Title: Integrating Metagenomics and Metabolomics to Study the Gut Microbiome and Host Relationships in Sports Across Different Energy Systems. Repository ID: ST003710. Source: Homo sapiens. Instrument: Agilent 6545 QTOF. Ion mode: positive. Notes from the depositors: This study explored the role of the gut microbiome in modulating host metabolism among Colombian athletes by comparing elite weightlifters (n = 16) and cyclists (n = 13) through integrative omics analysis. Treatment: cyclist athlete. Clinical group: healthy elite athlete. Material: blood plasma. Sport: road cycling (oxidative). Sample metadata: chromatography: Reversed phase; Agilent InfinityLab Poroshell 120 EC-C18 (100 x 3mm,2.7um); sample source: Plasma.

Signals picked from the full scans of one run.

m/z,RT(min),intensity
102.947,0.16,1.4e3
90.958,0.16,1.4e3
84.937,0.45,1.4e3
56.943,0.49,1.3e3
56.965,0.53,7.8e3
136.931,0.53,1.3e3
68.999,0.54,7.8e3
959.967,0.54,6.0e3
556.859,0.54,3.8e3
174.938,0.56,5.9e3
110.071,0.56,4.1e3
943.991,0.56,1.2e3
280.092,0.58,5.8e3
190.913,0.58,2.8e3
279.056,0.63,6.3e3
146.118,0.63,5.2e3
683.076,0.63,4.2e3
269.048,0.63,3.9e3
138.054,0.63,3.1e3
256.067,0.63,2.2e3
258.110,0.63,2.0e3
389.973,0.63,1.9e3
405.946,0.63,1.7e3
682.063,0.64,4.4e3
152.009,0.64,3.1e3
141.041,0.64,2.9e3
135.045,0.64,2.5e3
367.994,0.64,2.1e3
126.030,0.64,1.9e3
271.089,0.64,1.9e3
294.134,0.66,6.8e3
134.045,0.66,6.7e3
119.049,0.66,6.3e3
123.044,0.66,6.3e3
316.117,0.66,6.0e3
990.127,0.66,4.2e3
698.037,0.66,3.1e3
130.050,0.66,3.1e3
324.002,0.66,3.0e3
142.086,0.66,3.0e3
241.155,0.66,2.8e3
107.049,0.66,2.6e3
203.103,0.66,2.1e3
937.209,0.66,1.8e3
60.045,0.66,1.6e3
116.071,0.68,7.4e3
915.226,0.68,7.4e3
88.039,0.68,7.0e3
188.079,0.68,6.0e3
142.050,0.68,4.7e3
133.091,0.68,4.4e3
287.055,0.68,3.7e3
607.162,0.68,3.5e3
146.045,0.68,3.2e3
129.066,0.68,2.3e3
899.252,0.68,2.0e3
115.069,0.68,1.9e3
115.079,0.68,1.8e3
939.191,0.68,1.7e3
383.966,0.68,1.6e3
162.090,0.68,1.5e3
950.177,0.68,1.4e3
339.976,0.68,1.3e3
1005.083,0.68,1.3e3
355.012,0.68,1.2e3
901.238,0.69,8.3e3
104.071,0.69,7.1e3
609.148,0.69,4.1e3
928.195,0.69,3.5e3
86.078,0.71,4.7e3
349.018,0.71,3.2e3
636.105,0.71,2.3e3
662.059,0.71,1.8e3
271.051,0.71,1.6e3
136.932,0.71,1.5e3
814.179,0.71,1.2e3
187.072,0.73,8.4e3
983.102,0.73,4.8e3
102.066,0.73,2.9e3
872.186,0.73,2.2e3
641.107,0.73,2.1e3
97.076,0.73,2.0e3
350.018,0.73,1.6e3
351.014,0.73,1.2e3
235.093,0.74,6.2e3
243.006,0.74,5.0e3
143.081,0.74,2.4e3
111.092,0.74,1.7e3
98.984,0.76,5.2e3
189.087,0.76,4.0e3
691.013,0.76,2.4e3
955.152,0.76,1.3e3
114.997,0.79,7.7e3
133.008,0.79,7.2e3
224.128,0.79,6.2e3
142.086,0.79,5.6e3
133.032,0.79,5.5e3
112.100,0.79,4.6e3
230.158,0.79,4.5e3
110.035,0.79,3.6e3
130.086,0.79,3.6e3
111.008,0.79,3.2e3
229.173,0.79,2.6e3
150.078,0.79,2.4e3
119.035,0.79,2.3e3
229.998,0.79,2.0e3
171.022,0.79,1.9e3
300.026,0.79,1.6e3
262.129,0.79,1.6e3
143.056,0.79,1.6e3
70.065,0.79,1.5e3
342.015,0.79,1.4e3
113.035,0.81,7.1e3
241.155,0.81,6.7e3
248.148,0.81,3.1e3
344.014,0.81,2.1e3
99.092,0.81,1.8e3
663.066,0.81,1.3e3
177.033,0.81,1.3e3
258.029,0.81,1.3e3
199.017,0.81,1.2e3
142.991,0.81,1.2e3
103.055,0.82,8.4e3
527.083,0.82,7.3e3
182.081,0.82,6.8e3
137.060,0.82,5.6e3
819.175,0.82,4.1e3
108.081,0.82,4.0e3
105.045,0.82,3.2e3
117.057,0.82,2.4e3
91.055,0.82,2.4e3
329.097,0.82,2.0e3
307.114,0.82,1.7e3
692.018,0.84,3.4e3
316.118,0.84,1.4e3
261.059,0.84,1.2e3
231.056,0.86,2.1e3
108.913,0.87,1.3e3
154.050,0.89,5.2e3
693.023,0.89,1.5e3
98.096,0.89,1.5e3
368.998,0.89,1.2e3
108.044,0.91,5.0e3
110.060,0.91,2.7e3
276.144,0.92,5.6e3
174.009,0.92,2.2e3
257.113,0.92,1.5e3
477.104,0.94,5.8e3
769.197,0.94,1.6e3
122.023,0.94,1.4e3
448.150,0.94,1.2e3
166.050,0.96,2.2e3
86.096,0.96,1.9e3
148.040,0.96,1.6e3
142.086,0.97,3.2e3
144.102,0.99,3.3e3
85.029,0.99,2.5e3
262.165,1.01,3.8e3
159.065,1.01,2.6e3
127.050,1.01,1.5e3
90.903,1.01,1.4e3
113.107,1.01,1.4e3
647.022,1.02,1.3e3
153.016,1.04,1.5e3
67.998,1.04,1.3e3
166.072,1.06,2.6e3
157.006,1.09,2.2e3
170.914,1.12,2.1e3
152.057,1.14,1.3e3
73.938,1.15,1.2e3
151.061,1.17,4.7e3
93.984,1.17,1.8e3
294.154,1.17,1.6e3
158.962,1.17,1.4e3
137.045,1.17,1.3e3
110.035,1.19,1.7e3
247.109,1.20,1.6e3
132.088,1.24,6.8e3
102.013,1.25,1.4e3
101.940,1.27,1.2e3
146.060,1.34,4.8e3
136.076,1.34,4.6e3
120.045,1.34,2.9e3
112.051,1.35,3.2e3
117.057,1.35,2.0e3
174.055,1.35,1.8e3
209.092,1.35,1.6e3
102.047,1.37,5.9e3
121.065,1.37,4.7e3
96.052,1.37,1.7e3
302.039,1.37,1.3e3
131.049,1.39,7.5e3
121.096,1.39,6.0e3
121.105,1.39,5.4e3
104.070,1.39,2.7e3
511.089,1.39,2.4e3
149.060,1.39,2.2e3
132.077,1.44,4.2e3
293.145,1.45,2.4e3
88.932,1.47,7.9e3
119.090,1.47,1.7e3
118.943,1.49,1.2e3
290.160,1.50,2.0e3
132.098,1.52,2.4e3
117.935,1.53,1.7e3
106.943,1.55,2.5e3
315.128,1.55,1.4e3
114.091,1.57,1.3e3
121.072,1.58,1.2e3
79.006,1.60,1.2e3
72.946,1.62,2.1e3
113.964,1.65,2.5e3
220.118,1.67,1.8e3
160.073,1.68,6.4e3
138.066,1.68,5.1e3
290.160,1.68,2.5e3
163.062,1.70,1.2e3
384.116,1.75,2.2e3
75.974,1.75,1.8e3
180.088,1.77,4.7e3
87.924,1.78,1.8e3
55.935,1.83,3.0e3
208.133,1.86,2.1e3
106.992,1.88,2.9e3
173.081,1.88,2.6e3
118.943,1.95,1.8e3
137.964,1.95,1.2e3
116.973,1.95,1.2e3
98.060,1.98,3.8e3
143.118,1.98,1.4e3
100.076,2.00,1.8e3
97.076,2.00,1.2e3
119.090,2.00,1.2e3
77.941,2.01,1.5e3
101.940,2.01,1.2e3
170.914,2.01,1.2e3
232.155,2.03,8.1e3
173.081,2.05,1.4e3
187.072,2.08,1.4e3
118.098,2.08,1.3e3
84.938,2.13,1.2e3
194.118,2.15,4.1e3
195.114,2.16,5.2e3
116.071,2.16,1.4e3
90.948,2.18,8.1e3
99.959,2.18,1.5e3
161.039,2.18,1.3e3
959.965,2.19,1.4e3
118.943,2.23,1.3e3
81.938,2.34,4.7e3
924.015,2.36,3.8e3
184.076,2.36,1.3e3
99.967,2.36,1.2e3
114.091,2.36,1.2e3
84.938,2.38,1.4e3
276.180,2.39,1.3e3
136.062,2.44,1.2e3
116.050,2.46,5.6e3
189.100,2.46,5.5e3
127.054,2.46,5.3e3
463.107,2.46,4.5e3
550.099,2.46,4.4e3
105.070,2.46,3.5e3
141.057,2.46,3.5e3
157.076,2.46,3.3e3
140.049,2.46,3.0e3
128.050,2.46,2.6e3
119.079,2.46,2.4e3
409.187,2.46,2.3e3
145.097,2.46,2.3e3
637.235,2.46,2.1e3
158.083,2.46,2.1e3
145.107,2.46,2.0e3
128.060,2.46,1.9e3
227.079,2.46,1.8e3
104.049,2.46,1.4e3
158.060,2.46,1.3e3
189.087,2.48,7.5e3
103.054,2.48,5.6e3
77.039,2.48,2.6e3
754.189,2.48,2.1e3
243.051,2.49,2.1e3
159.126,2.49,1.9e3
175.087,2.49,1.5e3
96.937,2.49,1.2e3
132.114,2.51,1.3e3
73.945,2.52,6.5e3
105.935,2.52,4.9e3
100.957,2.52,1.3e3
72.954,2.61,2.2e3
959.966,2.62,1.5e3
261.145,2.67,3.0e3
132.044,2.72,1.7e3
89.940,2.76,2.8e3
173.040,2.76,1.3e3
296.149,2.77,2.8e3
102.091,2.77,2.2e3
302.197,2.77,1.5e3
162.054,2.77,1.3e3
128.951,2.81,1.2e3
485.359,2.82,1.9e3
60.987,2.84,6.9e3
88.952,2.84,1.5e3
244.155,2.84,1.4e3
79.006,2.84,1.2e3
316.212,2.85,1.6e3
132.100,2.87,1.3e3
134.060,2.90,1.9e3
133.052,2.90,1.6e3
132.045,2.92,1.8e3
160.084,2.92,1.6e3
119.049,2.92,1.2e3
142.065,2.95,6.1e3
115.054,2.95,5.5e3
117.057,2.95,4.6e3
117.070,2.95,3.3e3
72.946,2.97,2.1e3
197.129,3.02,2.4e3
156.975,3.02,1.4e3
120.081,3.04,2.0e3
102.948,3.04,1.9e3
99.958,3.05,1.6e3
246.170,3.12,5.5e3
158.987,3.12,1.8e3
173.040,3.12,1.8e3
130.966,3.12,1.3e3
87.924,3.14,1.4e3
110.071,3.17,1.6e3
115.943,3.20,1.2e3
187.097,3.22,1.2e3
105.044,3.23,5.1e3
95.049,3.23,3.5e3
123.117,3.23,2.4e3
202.048,3.23,1.7e3
302.196,3.23,1.5e3
222.113,3.25,1.5e3
202.108,3.27,3.4e3
293.191,3.27,1.7e3
102.091,3.28,3.6e3
316.212,3.30,1.6e3
118.943,3.32,1.8e3
128.951,3.32,1.4e3
287.101,3.33,6.7e3
303.074,3.33,3.1e3
136.076,3.33,1.7e3
265.118,3.35,2.6e3
122.054,3.37,1.6e3
327.201,3.37,1.4e3
72.946,3.40,2.3e3
114.055,3.43,3.1e3
97.953,3.43,2.2e3
97.008,3.47,2.0e3
174.186,3.53,2.7e3
959.965,3.53,1.3e3
102.013,3.53,1.3e3
114.128,3.55,1.7e3
85.945,3.60,2.7e3
599.390,3.60,2.0e3
371.228,3.65,2.4e3
340.260,3.65,1.5e3
202.108,3.65,1.4e3
388.255,3.65,1.3e3
117.935,3.65,1.3e3
70.942,3.66,3.0e3
280.155,3.68,4.2e3
685.390,3.68,1.5e3
118.098,3.68,1.2e3
206.917,3.73,1.2e3
160.074,3.75,1.2e3
102.054,3.76,1.2e3
102.091,3.80,2.8e3
599.391,3.81,4.2e3
194.973,3.81,1.4e3
202.107,3.81,1.3e3
116.973,3.86,1.2e3
302.197,3.86,1.2e3
79.006,3.86,1.2e3
67.998,3.88,1.6e3
415.254,3.89,2.8e3
432.281,3.91,4.1e3
212.119,3.93,4.1e3
173.107,3.93,2.0e3
441.788,4.01,1.2e3
211.144,4.03,2.0e3
130.065,4.08,3.0e3
73.938,4.08,1.3e3
476.307,4.13,4.7e3
459.281,4.13,2.0e3
120.081,4.14,1.4e3
699.407,4.19,5.6e3
102.947,4.19,1.3e3
76.943,4.19,1.3e3
202.108,4.21,1.7e3
453.344,4.22,7.7e3
156.975,4.22,1.5e3
180.021,4.26,8.3e3
281.105,4.26,5.2e3
143.073,4.26,1.6e3
114.055,4.29,2.0e3
72.961,4.29,1.2e3
